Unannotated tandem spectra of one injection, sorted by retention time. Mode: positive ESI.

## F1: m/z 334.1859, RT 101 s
BEGIN PEAKS
mz:97.1260 ab:36
mz:100.1288 ab:4
mz:101.0878 ab:54
mz:115.1441 ab:52
mz:118.0803 ab:4
mz:123.1218 ab:25
mz:125.0640 ab:13
mz:127.1438 ab:22
mz:131.1520 ab:18
mz:149.1211 ab:41
mz:153.0630 ab:8
mz:155.1925 ab:27
mz:157.1661 ab:38
mz:159.1658 ab:8
mz:164.1735 ab:9
mz:165.1392 ab:12
mz:167.2037 ab:21
mz:169.1804 ab:39
mz:171.0977 ab:30
mz:179.1976 ab:5
mz:187.1151 ab:7
mz:201.1785 ab:6
mz:204.1884 ab:12
mz:235.0696 ab:5
mz:253.2805 ab:5
mz:257.0109 ab:7
mz:267.3134 ab:5
mz:271.0890 ab:7
mz:274.2318 ab:21
mz:276.3048 ab:16
mz:280.2771 ab:5
mz:290.2338 ab:7
mz:298.2510 ab:7
mz:299.2434 ab:29
mz:317.2816 ab:100
mz:318.0780 ab:4
END PEAKS

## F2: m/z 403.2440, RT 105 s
BEGIN PEAKS
mz:99.0508 ab:5
mz:123.1597 ab:12
mz:133.1160 ab:5
mz:153.1217 ab:5
mz:169.1700 ab:7
mz:177.0648 ab:7
mz:179.0368 ab:4
mz:195.1728 ab:5
mz:197.1399 ab:7
mz:211.2590 ab:8
mz:227.2854 ab:4
mz:241.1581 ab:4
mz:255.1078 ab:9
mz:271.1944 ab:6
mz:275.1897 ab:5
mz:283.2600 ab:10
mz:290.9786 ab:4
mz:305.2005 ab:9
mz:313.3691 ab:7
mz:315.1617 ab:4
mz:326.3475 ab:6
mz:328.2873 ab:6
mz:329.3405 ab:18
mz:339.2829 ab:4
mz:343.1666 ab:22
mz:345.2461 ab:19
mz:347.2987 ab:8
mz:357.3790 ab:8
mz:359.1912 ab:4
mz:361.2381 ab:7
mz:367.4504 ab:12
mz:368.3395 ab:9
mz:371.2421 ab:4
mz:375.4631 ab:4
mz:385.3155 ab:100
mz:386.2646 ab:62
END PEAKS

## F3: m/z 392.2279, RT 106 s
BEGIN PEAKS
mz:97.1344 ab:22
mz:99.0789 ab:25
mz:109.1164 ab:10
mz:111.1033 ab:14
mz:113.0888 ab:26
mz:115.1154 ab:20
mz:123.1487 ab:17
mz:125.0597 ab:12
mz:127.1269 ab:12
mz:141.1143 ab:9
mz:149.0265 ab:12
mz:150.0273 ab:7
mz:151.1456 ab:7
mz:152.9762 ab:11
mz:155.1714 ab:7
mz:157.0746 ab:26
mz:169.1812 ab:10
mz:171.1579 ab:10
mz:173.0237 ab:6
mz:201.2128 ab:6
mz:215.1049 ab:6
mz:245.3030 ab:6
mz:262.1774 ab:6
mz:279.2085 ab:6
mz:280.1605 ab:8
mz:315.1781 ab:9
mz:317.1940 ab:6
mz:329.3175 ab:14
mz:332.2876 ab:12
mz:334.3452 ab:8
mz:341.2271 ab:14
mz:346.3279 ab:7
mz:357.1844 ab:52
mz:373.3695 ab:26
mz:374.3881 ab:93
mz:375.2940 ab:100
END PEAKS

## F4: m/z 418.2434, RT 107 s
BEGIN PEAKS
mz:109.1007 ab:64
mz:111.0802 ab:59
mz:121.8497 ab:45
mz:123.0416 ab:63
mz:123.0803 ab:100
mz:123.1175 ab:49
mz:161.1793 ab:49
mz:203.8739 ab:48
mz:271.7938 ab:56
mz:277.1136 ab:45
mz:350.0534 ab:45
mz:386.9787 ab:54
mz:390.1009 ab:48
mz:401.2707 ab:50
END PEAKS

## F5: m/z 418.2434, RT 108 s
BEGIN PEAKS
mz:123.1370 ab:7
mz:151.0782 ab:3
mz:173.1300 ab:3
mz:181.0872 ab:4
mz:223.2179 ab:4
mz:231.1770 ab:5
mz:249.1784 ab:7
mz:251.2764 ab:4
mz:255.2754 ab:3
mz:261.1316 ab:3
mz:275.2035 ab:5
mz:288.3307 ab:4
mz:291.2943 ab:6
mz:293.2394 ab:3
mz:299.1595 ab:5
mz:305.1933 ab:5
mz:313.2533 ab:6
mz:317.3064 ab:3
mz:319.2555 ab:4
mz:321.1539 ab:6
mz:342.2754 ab:3
mz:344.3419 ab:3
mz:345.3324 ab:6
mz:347.3231 ab:4
mz:352.3306 ab:3
mz:355.3054 ab:3
mz:357.3522 ab:5
mz:359.2938 ab:12
mz:361.3669 ab:12
mz:373.3158 ab:6
mz:377.4047 ab:5
mz:383.3134 ab:7
mz:384.2418 ab:8
mz:391.3790 ab:5
mz:401.2466 ab:100
mz:402.2180 ab:44
END PEAKS

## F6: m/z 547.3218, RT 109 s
BEGIN PEAKS
mz:211.1544 ab:8
mz:237.2547 ab:9
mz:251.0602 ab:8
mz:255.1402 ab:8
mz:269.0868 ab:11
mz:281.0438 ab:9
mz:285.1998 ab:8
mz:303.1596 ab:10
mz:313.3145 ab:8
mz:329.2253 ab:9
mz:343.2175 ab:14
mz:357.3172 ab:9
mz:383.0432 ab:8
mz:387.2169 ab:7
mz:391.3605 ab:10
mz:403.3539 ab:8
mz:411.4286 ab:8
mz:417.2306 ab:51
mz:427.3037 ab:17
mz:447.3192 ab:12
mz:449.1511 ab:16
mz:453.3300 ab:8
mz:459.2866 ab:30
mz:470.3306 ab:14
mz:471.4203 ab:15
mz:473.4329 ab:14
mz:487.4306 ab:24
mz:489.3298 ab:27
mz:501.4504 ab:8
mz:503.3975 ab:19
mz:511.7054 ab:13
mz:512.4084 ab:31
mz:528.5776 ab:24
mz:529.3777 ab:100
mz:530.3518 ab:63
mz:536.4296 ab:8
END PEAKS

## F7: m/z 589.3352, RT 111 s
BEGIN PEAKS
mz:137.0077 ab:14
mz:181.1416 ab:15
mz:245.2292 ab:16
mz:251.3122 ab:16
mz:255.1306 ab:16
mz:273.2177 ab:21
mz:285.2063 ab:14
mz:325.2321 ab:16
mz:327.2345 ab:14
mz:333.2079 ab:15
mz:341.2551 ab:17
mz:343.2999 ab:20
mz:385.2839 ab:30
mz:389.2348 ab:14
mz:399.2649 ab:22
mz:401.2722 ab:24
mz:403.3036 ab:15
mz:416.3157 ab:21
mz:441.2935 ab:16
mz:457.2259 ab:14
mz:458.4340 ab:17
mz:459.2730 ab:100
mz:469.3712 ab:28
mz:491.3343 ab:23
mz:501.2652 ab:31
mz:512.6195 ab:28
mz:513.4590 ab:19
mz:529.3528 ab:50
mz:531.3633 ab:46
mz:543.4193 ab:16
mz:545.4581 ab:15
mz:553.4158 ab:21
mz:554.3483 ab:39
mz:570.7459 ab:38
mz:571.4215 ab:92
mz:572.3882 ab:54
END PEAKS

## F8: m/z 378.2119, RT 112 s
BEGIN PEAKS
mz:85.0303 ab:14
mz:101.1383 ab:33
mz:109.1353 ab:7
mz:111.0963 ab:35
mz:113.1391 ab:63
mz:115.1292 ab:49
mz:117.1378 ab:8
mz:123.1457 ab:31
mz:125.0569 ab:8
mz:129.1710 ab:7
mz:137.1479 ab:12
mz:139.1671 ab:16
mz:141.1617 ab:32
mz:142.0890 ab:21
mz:143.1200 ab:17
mz:151.1904 ab:14
mz:152.1730 ab:8
mz:157.0757 ab:63
mz:171.1467 ab:8
mz:181.0967 ab:8
mz:192.1746 ab:8
mz:229.1812 ab:7
mz:231.2008 ab:15
mz:248.1195 ab:34
mz:253.1902 ab:7
mz:257.0164 ab:7
mz:271.0430 ab:7
mz:290.3575 ab:8
mz:304.3073 ab:9
mz:311.3316 ab:7
mz:318.2358 ab:10
mz:327.2560 ab:11
mz:331.3305 ab:15
mz:343.2124 ab:27
mz:360.3196 ab:100
mz:361.2926 ab:94
END PEAKS

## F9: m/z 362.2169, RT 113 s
BEGIN PEAKS
mz:95.0673 ab:10
mz:97.1023 ab:17
mz:99.0716 ab:19
mz:109.0628 ab:4
mz:113.1014 ab:13
mz:115.1427 ab:14
mz:123.0713 ab:16
mz:127.1514 ab:3
mz:139.1676 ab:4
mz:141.1881 ab:5
mz:143.0953 ab:2
mz:147.0608 ab:3
mz:153.1203 ab:5
mz:155.1478 ab:3
mz:157.1126 ab:21
mz:163.1612 ab:4
mz:179.1052 ab:3
mz:180.1317 ab:3
mz:181.2218 ab:5
mz:215.2655 ab:3
mz:229.2583 ab:3
mz:264.0342 ab:3
mz:270.9881 ab:7
mz:284.2806 ab:3
mz:285.2404 ab:3
mz:295.2771 ab:5
mz:299.0432 ab:6
mz:302.1721 ab:8
mz:303.1429 ab:2
mz:316.1993 ab:3
mz:320.1881 ab:4
mz:326.2484 ab:4
mz:327.2444 ab:13
mz:344.4157 ab:22
mz:345.1969 ab:100
mz:345.8677 ab:3
END PEAKS

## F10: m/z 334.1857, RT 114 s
BEGIN PEAKS
mz:97.1186 ab:28
mz:99.1315 ab:23
mz:101.0755 ab:31
mz:111.1511 ab:19
mz:113.0437 ab:32
mz:115.0954 ab:30
mz:123.1322 ab:15
mz:125.1105 ab:14
mz:131.1205 ab:12
mz:141.1256 ab:11
mz:149.1071 ab:18
mz:155.1017 ab:9
mz:157.2039 ab:21
mz:159.0605 ab:5
mz:165.0291 ab:5
mz:167.1582 ab:24
mz:169.2122 ab:34
mz:180.9855 ab:5
mz:196.1814 ab:5
mz:199.2276 ab:5
mz:202.1919 ab:9
mz:220.1250 ab:5
mz:239.2752 ab:5
mz:243.2890 ab:8
mz:245.3011 ab:5
mz:257.1539 ab:9
mz:267.2408 ab:4
mz:274.2575 ab:13
mz:283.2786 ab:5
mz:290.3164 ab:4
mz:292.2655 ab:8
mz:298.3266 ab:5
mz:299.2138 ab:13
mz:316.2919 ab:73
mz:317.2249 ab:100
mz:317.9924 ab:5
END PEAKS

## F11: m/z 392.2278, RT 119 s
BEGIN PEAKS
mz:97.0623 ab:23
mz:109.0731 ab:7
mz:111.0957 ab:10
mz:113.1155 ab:25
mz:115.0710 ab:20
mz:123.1344 ab:5
mz:127.1093 ab:12
mz:137.1540 ab:8
mz:139.0999 ab:5
mz:149.0676 ab:13
mz:153.0886 ab:6
mz:155.0115 ab:6
mz:157.1286 ab:20
mz:163.1246 ab:4
mz:165.2048 ab:7
mz:169.0969 ab:10
mz:171.1148 ab:5
mz:195.1805 ab:5
mz:219.1528 ab:5
mz:227.1606 ab:7
mz:262.1378 ab:9
mz:278.2955 ab:5
mz:280.3091 ab:7
mz:306.1668 ab:4
mz:315.3282 ab:4
mz:325.2925 ab:8
mz:329.0577 ab:16
mz:332.2658 ab:9
mz:334.3073 ab:7
mz:341.3262 ab:13
mz:346.4118 ab:4
mz:356.2404 ab:7
mz:357.3066 ab:22
mz:373.3019 ab:22
mz:374.3468 ab:69
mz:375.2664 ab:100
END PEAKS

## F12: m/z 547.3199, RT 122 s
BEGIN PEAKS
mz:123.0978 ab:11
mz:157.1753 ab:8
mz:181.2018 ab:8
mz:247.2052 ab:8
mz:255.0359 ab:8
mz:283.2127 ab:7
mz:303.2186 ab:9
mz:311.3189 ab:14
mz:313.2750 ab:6
mz:315.1528 ab:6
mz:333.2528 ab:13
mz:357.2119 ab:15
mz:359.3236 ab:10
mz:375.1978 ab:8
mz:403.3272 ab:9
mz:417.2230 ab:49
mz:427.3371 ab:12
mz:443.3682 ab:9
mz:447.2661 ab:7
mz:449.2079 ab:10
mz:456.2032 ab:7
mz:459.1762 ab:21
mz:469.4134 ab:9
mz:470.2809 ab:7
mz:471.4095 ab:11
mz:473.2912 ab:12
mz:485.3575 ab:15
mz:487.3820 ab:32
mz:489.4129 ab:21
mz:501.3045 ab:10
mz:503.4556 ab:17
mz:511.4234 ab:16
mz:512.4055 ab:30
mz:528.6423 ab:24
mz:529.4491 ab:100
mz:530.3569 ab:55
END PEAKS

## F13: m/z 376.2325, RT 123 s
BEGIN PEAKS
mz:85.1142 ab:3
mz:97.0884 ab:18
mz:99.0356 ab:39
mz:101.1072 ab:4
mz:111.0622 ab:8
mz:113.1050 ab:12
mz:115.1108 ab:8
mz:123.1432 ab:7
mz:125.1386 ab:4
mz:127.1168 ab:4
mz:137.1547 ab:5
mz:139.0514 ab:4
mz:145.0164 ab:3
mz:149.0931 ab:3
mz:157.0762 ab:56
mz:169.0844 ab:6
mz:171.1160 ab:6
mz:181.1633 ab:2
mz:183.1386 ab:3
mz:185.0621 ab:3
mz:193.2456 ab:3
mz:195.1050 ab:4
mz:199.1476 ab:3
mz:211.1153 ab:3
mz:215.1449 ab:4
mz:227.2426 ab:3
mz:229.1641 ab:3
mz:299.1137 ab:10
mz:301.1841 ab:5
mz:313.2536 ab:3
mz:316.2368 ab:3
mz:325.3069 ab:4
mz:341.2731 ab:37
mz:357.2656 ab:7
mz:358.4099 ab:35
mz:359.2259 ab:100
END PEAKS

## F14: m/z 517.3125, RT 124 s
BEGIN PEAKS
mz:137.1130 ab:12
mz:181.1875 ab:12
mz:225.0143 ab:10
mz:237.2660 ab:13
mz:253.2079 ab:9
mz:254.9951 ab:22
mz:259.2287 ab:9
mz:269.2271 ab:10
mz:271.2347 ab:12
mz:300.1983 ab:9
mz:309.2025 ab:9
mz:311.1780 ab:16
mz:313.1999 ab:19
mz:315.3521 ab:14
mz:327.1805 ab:21
mz:329.2490 ab:16
mz:369.3017 ab:15
mz:371.2815 ab:15
mz:385.3039 ab:26
mz:387.3413 ab:38
mz:397.3615 ab:15
mz:401.1234 ab:9
mz:419.2165 ab:12
mz:423.4092 ab:12
mz:429.2962 ab:17
mz:441.2175 ab:17
mz:443.4087 ab:10
mz:455.4961 ab:9
mz:457.3368 ab:29
mz:459.2870 ab:25
mz:473.4579 ab:14
mz:481.4381 ab:14
mz:482.3655 ab:28
mz:498.8051 ab:23
mz:499.4282 ab:100
mz:500.3636 ab:77
END PEAKS

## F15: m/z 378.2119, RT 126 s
BEGIN PEAKS
mz:99.0407 ab:100
mz:101.1378 ab:30
mz:109.0961 ab:16
mz:113.1020 ab:30
mz:115.1374 ab:62
mz:131.0414 ab:11
mz:137.1013 ab:7
mz:139.1275 ab:5
mz:141.1055 ab:33
mz:142.1749 ab:28
mz:151.0022 ab:10
mz:153.1768 ab:10
mz:155.1778 ab:18
mz:157.1025 ab:27
mz:159.1740 ab:10
mz:165.9820 ab:8
mz:169.1266 ab:8
mz:171.0948 ab:12
mz:203.2180 ab:7
mz:204.1302 ab:8
mz:205.1886 ab:7
mz:231.1893 ab:22
mz:248.2141 ab:55
mz:251.1985 ab:6
mz:257.0572 ab:9
mz:264.1464 ab:10
mz:287.2513 ab:7
mz:290.2700 ab:10
mz:304.2146 ab:7
mz:310.9855 ab:13
mz:320.3028 ab:9
mz:325.1794 ab:10
mz:343.1001 ab:35
mz:359.4374 ab:20
mz:361.3399 ab:98
mz:369.8563 ab:6
END PEAKS

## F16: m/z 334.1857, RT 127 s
BEGIN PEAKS
mz:97.0783 ab:30
mz:99.0620 ab:15
mz:101.1111 ab:16
mz:109.1054 ab:22
mz:111.1385 ab:19
mz:115.1447 ab:17
mz:123.0651 ab:13
mz:125.1435 ab:5
mz:132.0285 ab:6
mz:149.0384 ab:12
mz:153.1515 ab:6
mz:155.1403 ab:6
mz:157.0684 ab:16
mz:167.0727 ab:12
mz:169.1767 ab:27
mz:171.1393 ab:21
mz:178.0882 ab:6
mz:183.1703 ab:5
mz:187.2293 ab:4
mz:199.1414 ab:5
mz:204.1843 ab:8
mz:206.0880 ab:6
mz:215.2264 ab:9
mz:231.1753 ab:6
mz:234.2615 ab:5
mz:241.2687 ab:5
mz:244.2706 ab:4
mz:257.1400 ab:6
mz:271.2219 ab:7
mz:274.2009 ab:6
mz:276.3150 ab:7
mz:292.1297 ab:8
mz:298.0843 ab:6
mz:299.2469 ab:10
mz:316.1541 ab:75
mz:317.1466 ab:100
END PEAKS

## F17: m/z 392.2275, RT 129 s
BEGIN PEAKS
mz:101.0463 ab:14
mz:109.1293 ab:7
mz:111.1484 ab:13
mz:113.1241 ab:35
mz:115.1493 ab:8
mz:121.1023 ab:6
mz:123.0894 ab:9
mz:125.0947 ab:11
mz:127.1210 ab:14
mz:131.1389 ab:9
mz:137.1339 ab:7
mz:139.1485 ab:6
mz:141.0342 ab:7
mz:149.0797 ab:13
mz:157.0422 ab:21
mz:167.1614 ab:7
mz:169.1474 ab:8
mz:171.2179 ab:11
mz:181.1809 ab:5
mz:185.1293 ab:8
mz:262.1966 ab:13
mz:264.2843 ab:6
mz:280.1817 ab:6
mz:294.3372 ab:7
mz:317.0667 ab:5
mz:329.2252 ab:20
mz:332.3708 ab:9
mz:339.0530 ab:5
mz:341.2226 ab:6
mz:346.1474 ab:6
mz:348.2272 ab:7
mz:356.3368 ab:20
mz:357.2251 ab:47
mz:373.3450 ab:22
mz:374.3155 ab:100
mz:375.1998 ab:99
END PEAKS

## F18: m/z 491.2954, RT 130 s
BEGIN PEAKS
mz:99.1245 ab:7
mz:109.1301 ab:6
mz:111.1214 ab:19
mz:113.0939 ab:17
mz:123.1409 ab:27
mz:125.0146 ab:10
mz:137.0862 ab:9
mz:139.1669 ab:7
mz:141.1092 ab:12
mz:157.1021 ab:15
mz:171.1429 ab:8
mz:181.1947 ab:7
mz:211.2498 ab:6
mz:215.1395 ab:9
mz:229.1802 ab:8
mz:248.2085 ab:13
mz:249.9540 ab:8
mz:285.1982 ab:6
mz:345.2196 ab:10
mz:347.2196 ab:7
mz:362.3209 ab:60
mz:404.4013 ab:9
mz:415.3576 ab:8
mz:417.3009 ab:6
mz:429.3866 ab:8
mz:432.4206 ab:26
mz:434.3639 ab:7
mz:439.2619 ab:10
mz:441.3564 ab:8
mz:446.4675 ab:7
mz:447.3911 ab:7
mz:456.4639 ab:11
mz:457.3250 ab:37
mz:473.5202 ab:20
mz:474.4292 ab:100
mz:475.3582 ab:79
END PEAKS

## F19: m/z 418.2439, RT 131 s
BEGIN PEAKS
mz:109.0569 ab:4
mz:123.0785 ab:10
mz:139.1494 ab:4
mz:165.1869 ab:5
mz:177.1571 ab:7
mz:191.1775 ab:4
mz:227.1551 ab:5
mz:233.2166 ab:5
mz:249.2252 ab:6
mz:265.1689 ab:4
mz:273.2891 ab:5
mz:275.2582 ab:8
mz:279.2840 ab:6
mz:281.2202 ab:5
mz:289.2510 ab:5
mz:299.1765 ab:13
mz:319.2673 ab:6
mz:321.1258 ab:10
mz:331.2370 ab:10
mz:335.0871 ab:5
mz:343.2552 ab:7
mz:345.3679 ab:4
mz:355.3573 ab:5
mz:357.2614 ab:5
mz:359.1732 ab:20
mz:361.2513 ab:12
mz:363.1536 ab:7
mz:373.3728 ab:13
mz:375.4562 ab:8
mz:377.2411 ab:6
mz:383.3258 ab:22
mz:384.2495 ab:18
mz:391.2779 ab:5
mz:400.3464 ab:10
mz:401.2574 ab:100
mz:402.1584 ab:78
END PEAKS

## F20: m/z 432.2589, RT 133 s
BEGIN PEAKS
mz:113.1237 ab:4
mz:127.0855 ab:8
mz:139.0939 ab:3
mz:157.1696 ab:3
mz:182.1740 ab:3
mz:183.1804 ab:3
mz:189.0654 ab:3
mz:197.1864 ab:4
mz:215.2115 ab:3
mz:221.1077 ab:4
mz:263.1953 ab:4
mz:275.2411 ab:3
mz:279.2803 ab:4
mz:289.1589 ab:4
mz:300.8650 ab:4
mz:305.3401 ab:3
mz:313.1936 ab:6
mz:319.3132 ab:5
mz:335.1411 ab:4
mz:345.3615 ab:5
mz:351.3384 ab:5
mz:371.3757 ab:4
mz:373.2787 ab:10
mz:375.3129 ab:8
mz:382.2058 ab:4
mz:387.3213 ab:11
mz:388.8110 ab:5
mz:389.4753 ab:6
mz:390.4238 ab:6
mz:391.2569 ab:6
mz:397.4401 ab:14
mz:398.2677 ab:7
mz:414.7396 ab:10
mz:415.3673 ab:72
mz:416.2519 ab:100
mz:424.7403 ab:3
END PEAKS

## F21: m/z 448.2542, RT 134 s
BEGIN PEAKS
mz:97.0696 ab:15
mz:99.0780 ab:17
mz:101.1135 ab:7
mz:109.1246 ab:16
mz:111.1243 ab:10
mz:113.0201 ab:19
mz:115.0801 ab:16
mz:123.1610 ab:15
mz:125.0513 ab:10
mz:127.0215 ab:7
mz:137.0475 ab:6
mz:139.1439 ab:8
mz:141.1480 ab:11
mz:143.0753 ab:5
mz:155.1115 ab:5
mz:157.0525 ab:21
mz:165.1069 ab:9
mz:169.0612 ab:27
mz:171.1365 ab:6
mz:181.1170 ab:5
mz:187.1620 ab:8
mz:204.1381 ab:6
mz:211.0818 ab:5
mz:301.1159 ab:7
mz:318.1985 ab:40
mz:371.2616 ab:15
mz:381.2478 ab:7
mz:385.2815 ab:7
mz:388.3086 ab:6
mz:390.2995 ab:5
mz:395.3544 ab:5
mz:397.2146 ab:6
mz:413.2790 ab:26
mz:429.3133 ab:11
mz:430.3987 ab:38
mz:431.2434 ab:100
END PEAKS

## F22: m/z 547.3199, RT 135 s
BEGIN PEAKS
mz:122.9755 ab:7
mz:167.0191 ab:7
mz:169.1213 ab:8
mz:177.1170 ab:9
mz:181.0126 ab:13
mz:229.1897 ab:8
mz:237.2084 ab:7
mz:266.9929 ab:10
mz:269.1762 ab:8
mz:283.1505 ab:9
mz:311.2674 ab:17
mz:328.2446 ab:9
mz:357.4418 ab:10
mz:359.3719 ab:10
mz:374.2726 ab:13
mz:387.3586 ab:7
mz:417.3145 ab:65
mz:427.2613 ab:21
mz:429.0468 ab:7
mz:447.3917 ab:9
mz:449.0882 ab:14
mz:459.4199 ab:19
mz:469.5580 ab:8
mz:470.2905 ab:9
mz:471.3135 ab:13
mz:472.2798 ab:9
mz:473.3104 ab:7
mz:487.2856 ab:18
mz:489.2249 ab:24
mz:501.3615 ab:11
mz:503.2759 ab:8
mz:512.4080 ab:29
mz:528.4614 ab:29
mz:529.3240 ab:100
mz:530.2278 ab:54
mz:531.0724 ab:7
END PEAKS

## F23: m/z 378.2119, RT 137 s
BEGIN PEAKS
mz:83.0948 ab:9
mz:95.1261 ab:21
mz:97.0623 ab:58
mz:98.0990 ab:15
mz:99.0547 ab:100
mz:101.1297 ab:49
mz:109.0377 ab:10
mz:113.1360 ab:49
mz:123.1449 ab:43
mz:137.0645 ab:20
mz:138.0970 ab:10
mz:139.0881 ab:11
mz:141.1491 ab:45
mz:142.0939 ab:63
mz:155.0969 ab:15
mz:157.1177 ab:64
mz:159.1360 ab:17
mz:169.2083 ab:11
mz:171.1636 ab:12
mz:183.1847 ab:20
mz:185.1529 ab:13
mz:191.1805 ab:11
mz:193.0374 ab:12
mz:204.1178 ab:10
mz:231.1083 ab:18
mz:248.1616 ab:61
mz:296.2937 ab:10
mz:318.3076 ab:25
mz:332.2499 ab:24
mz:334.2777 ab:13
mz:336.4184 ab:15
mz:342.3463 ab:22
mz:343.2883 ab:46
mz:360.2781 ab:95
mz:361.2954 ab:66
mz:369.6927 ab:13
END PEAKS

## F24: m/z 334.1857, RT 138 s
BEGIN PEAKS
mz:97.1080 ab:33
mz:101.1245 ab:25
mz:109.1041 ab:18
mz:110.9306 ab:14
mz:113.1521 ab:22
mz:115.1485 ab:19
mz:125.1648 ab:7
mz:129.1110 ab:4
mz:131.1175 ab:12
mz:132.1746 ab:4
mz:136.0754 ab:3
mz:139.1149 ab:8
mz:141.1429 ab:3
mz:149.0929 ab:15
mz:157.1637 ab:18
mz:160.1668 ab:7
mz:169.1199 ab:22
mz:171.0191 ab:32
mz:177.1840 ab:4
mz:183.1925 ab:4
mz:218.2384 ab:6
mz:221.2075 ab:3
mz:236.1969 ab:7
mz:243.1210 ab:5
mz:244.2697 ab:4
mz:257.3154 ab:9
mz:271.2474 ab:8
mz:276.1130 ab:4
mz:281.2711 ab:5
mz:287.2759 ab:3
mz:288.3125 ab:6
mz:289.1976 ab:4
mz:298.3421 ab:4
mz:299.1837 ab:13
mz:316.1719 ab:81
mz:317.2315 ab:100
END PEAKS

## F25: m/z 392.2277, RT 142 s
BEGIN PEAKS
mz:95.1284 ab:7
mz:97.0772 ab:20
mz:99.1153 ab:34
mz:101.1208 ab:9
mz:109.0891 ab:12
mz:111.0422 ab:14
mz:113.0276 ab:31
mz:115.0595 ab:20
mz:123.1045 ab:12
mz:125.1112 ab:10
mz:127.1339 ab:11
mz:131.0626 ab:8
mz:137.0553 ab:9
mz:141.1099 ab:12
mz:149.0068 ab:8
mz:157.0036 ab:28
mz:169.2178 ab:8
mz:171.1679 ab:14
mz:262.1524 ab:12
mz:278.1615 ab:9
mz:280.2090 ab:7
mz:320.2884 ab:9
mz:325.2958 ab:7
mz:329.2503 ab:13
mz:332.2251 ab:13
mz:337.0912 ab:95
mz:341.2618 ab:7
mz:345.4156 ab:7
mz:346.3749 ab:12
mz:347.2597 ab:8
mz:355.3460 ab:7
mz:357.1820 ab:34
mz:373.2823 ab:63
mz:374.2752 ab:100
mz:375.1335 ab:90
mz:384.2810 ab:16
END PEAKS

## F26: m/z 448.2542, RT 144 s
BEGIN PEAKS
mz:95.1028 ab:7
mz:99.0469 ab:14
mz:101.1064 ab:8
mz:109.0939 ab:20
mz:111.0513 ab:9
mz:115.0727 ab:23
mz:121.1627 ab:6
mz:125.1284 ab:7
mz:127.1364 ab:8
mz:131.0495 ab:8
mz:137.1216 ab:13
mz:139.1095 ab:6
mz:141.1461 ab:20
mz:143.0299 ab:5
mz:153.1841 ab:8
mz:155.1191 ab:15
mz:157.1123 ab:22
mz:165.1444 ab:7
mz:169.0542 ab:32
mz:171.0991 ab:12
mz:183.2091 ab:6
mz:187.1501 ab:13
mz:204.1433 ab:16
mz:318.2895 ab:41
mz:321.2298 ab:7
mz:371.2693 ab:6
mz:373.0786 ab:7
mz:381.3715 ab:11
mz:388.3835 ab:6
mz:393.1407 ab:31
mz:395.3999 ab:10
mz:402.3188 ab:7
mz:413.3352 ab:32
mz:429.3974 ab:19
mz:430.3594 ab:55
mz:431.2684 ab:100
END PEAKS

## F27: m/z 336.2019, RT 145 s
BEGIN PEAKS
mz:101.0848 ab:5
mz:113.1116 ab:4
mz:115.1156 ab:6
mz:123.1578 ab:4
mz:131.0545 ab:4
mz:137.0840 ab:3
mz:138.1690 ab:2
mz:141.1507 ab:6
mz:150.1004 ab:3
mz:152.1220 ab:3
mz:157.1696 ab:6
mz:163.1050 ab:4
mz:164.1990 ab:3
mz:173.1630 ab:3
mz:196.2357 ab:3
mz:206.2014 ab:2
mz:217.1124 ab:11
mz:218.0965 ab:23
mz:220.2551 ab:5
mz:221.1095 ab:3
mz:222.2277 ab:8
mz:223.2377 ab:2
mz:248.2889 ab:3
mz:269.3281 ab:4
mz:275.2466 ab:2
mz:276.2448 ab:8
mz:278.2292 ab:9
mz:290.3118 ab:7
mz:292.2581 ab:3
mz:300.2510 ab:11
mz:301.1538 ab:6
mz:303.7204 ab:2
mz:308.3379 ab:4
mz:317.3204 ab:8
mz:318.2216 ab:100
mz:319.2787 ab:23
END PEAKS

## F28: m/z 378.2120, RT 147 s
BEGIN PEAKS
mz:87.1182 ab:6
mz:95.1321 ab:14
mz:97.1259 ab:55
mz:101.1136 ab:25
mz:110.1093 ab:4
mz:111.0901 ab:33
mz:113.0790 ab:25
mz:115.1457 ab:49
mz:124.0673 ab:4
mz:125.1374 ab:10
mz:131.1203 ab:6
mz:135.1041 ab:8
mz:139.1371 ab:5
mz:141.1569 ab:30
mz:142.1745 ab:14
mz:153.0632 ab:9
mz:155.0976 ab:17
mz:157.0938 ab:23
mz:159.1600 ab:7
mz:171.2189 ab:4
mz:197.2004 ab:5
mz:229.0489 ab:6
mz:231.1369 ab:14
mz:237.2782 ab:4
mz:248.2173 ab:31
mz:295.2668 ab:5
mz:311.3078 ab:5
mz:315.1609 ab:6
mz:318.3807 ab:10
mz:327.3184 ab:4
mz:334.2585 ab:9
mz:342.3333 ab:12
mz:343.2611 ab:7
mz:359.4357 ab:28
mz:360.3687 ab:100
mz:361.2896 ab:44
END PEAKS

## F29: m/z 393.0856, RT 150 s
BEGIN PEAKS
mz:163.0155 ab:4
mz:239.0463 ab:3
mz:337.0239 ab:100
mz:393.0868 ab:85
END PEAKS

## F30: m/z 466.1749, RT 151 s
BEGIN PEAKS
mz:99.0742 ab:2
mz:123.1236 ab:2
mz:236.9814 ab:2
mz:335.3191 ab:2
mz:336.3056 ab:3
mz:351.2202 ab:2
mz:377.2848 ab:4
mz:393.2438 ab:2
mz:403.4284 ab:4
mz:405.2928 ab:5
mz:406.2523 ab:4
mz:407.3341 ab:3
mz:408.1872 ab:3
mz:409.2261 ab:7
mz:410.1213 ab:4
mz:419.4091 ab:2
mz:430.4000 ab:2
mz:431.3160 ab:2
mz:447.3629 ab:13
mz:448.4074 ab:21
mz:449.1710 ab:100
mz:449.8987 ab:4
END PEAKS

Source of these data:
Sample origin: Homo sapiens
Mass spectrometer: LTQ Orbitrap Velos
Sample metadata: extract: chloroform/methanol lipid phase (MPLEx); method: lipidomics LC-MS/MS positive mode, LTQ Orbitrap Velos; material: hepatocarcinoma cell line cells; time: 0 h; treatment: Ebola virus infection
Dataset: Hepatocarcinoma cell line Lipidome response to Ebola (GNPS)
